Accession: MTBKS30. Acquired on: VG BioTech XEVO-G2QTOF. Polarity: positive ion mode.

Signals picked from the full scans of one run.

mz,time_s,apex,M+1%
208.105,177,5.8e2,-
514.188,177,4.5e2,-
205.123,177,7.0e2,-
660.164,177,9.0e2,58
130.966,177,4.8e2,-
388.162,177,6.2e2,29
692.201,178,8.7e2,-
822.315,178,4.4e2,75
388.154,178,5.7e2,-
658.170,178,4.4e2,-
516.116,178,4.3e2,-
227.128,178,7.7e2,-
353.086,178,4.3e2,-
516.130,178,4.4e2,-
209.117,178,4.7e2,-
705.172,178,7.6e2,-
251.139,178,6.7e2,-
822.309,178,4.3e2,-
323.121,179,4.8e2,-
487.118,179,4.2e2,-
693.210,179,6.1e2,-
595.171,179,8.2e2,-
648.212,179,1.1e3,-
531.151,179,4.6e2,-
341.136,179,6.2e2,-
544.204,179,5.0e2,-
186.956,179,4.4e2,-
147.044,179,5.9e2,-
295.066,180,6.0e2,-
544.195,180,6.1e2,-
649.216,180,4.8e2,-
596.265,180,5.7e2,-
273.060,180,4.9e2,-
613.174,180,4.8e2,-
499.126,180,5.9e2,-
579.218,180,6.0e2,-
705.153,180,4.3e2,-
225.152,180,6.0e2,-
535.142,180,7.2e2,-
182.985,180,4.3e2,-
273.063,180,6.1e2,-
535.150,180,6.0e2,-
579.208,181,1.2e3,-
515.124,181,1.1e3,-
365.137,181,5.8e2,-
471.125,181,4.6e2,-
130.966,181,4.6e2,-
518.143,181,4.7e2,-
580.221,181,4.4e2,-
447.121,181,7.0e2,-
347.128,181,6.9e2,-
365.144,181,6.1e2,-
295.063,181,4.9e2,-
273.060,181,7.0e2,-
266.157,181,4.8e2,-
209.154,181,8.0e2,-
659.158,181,4.2e2,-
447.114,182,7.0e2,-
579.220,182,6.4e2,-
153.128,182,5.4e2,-
531.147,182,4.6e2,-
417.159,182,4.3e2,-
658.150,182,8.6e2,-
692.196,182,7.9e2,-
318.154,182,6.5e2,-
535.149,182,5.2e2,-
705.173,182,5.2e2,-
197.081,182,1.1e3,-
365.143,182,5.8e2,-
443.229,182,9.5e2,-
153.126,182,7.5e2,-
130.160,182,5.9e2,-
144.081,182,5.2e2,-
705.160,182,4.5e2,-
594.247,182,1.3e3,-
707.173,182,8.4e2,-
347.127,182,6.9e2,-
270.011,182,4.3e2,-
1063.295,182,5.2e2,-
301.041,182,5.8e2,-
763.121,182,5.5e2,-
692.183,182,5.2e2,-
551.134,182,4.9e2,37
301.037,183,6.1e2,-
728.170,183,8.2e2,85
354.091,183,4.3e2,-
579.209,183,1.0e3,-
401.165,183,8.5e2,-
737.167,183,5.1e2,-
145.065,183,5.0e2,-
561.112,183,6.2e2,36
660.165,183,6.6e2,-
543.634,183,5.6e2,-
708.197,183,4.4e2,-
1116.198,183,9.2e2,-
558.614,183,9.0e2,-
354.097,183,4.8e2,-
516.129,183,4.5e2,-
499.125,184,9.7e2,-
601.087,184,6.8e2,28
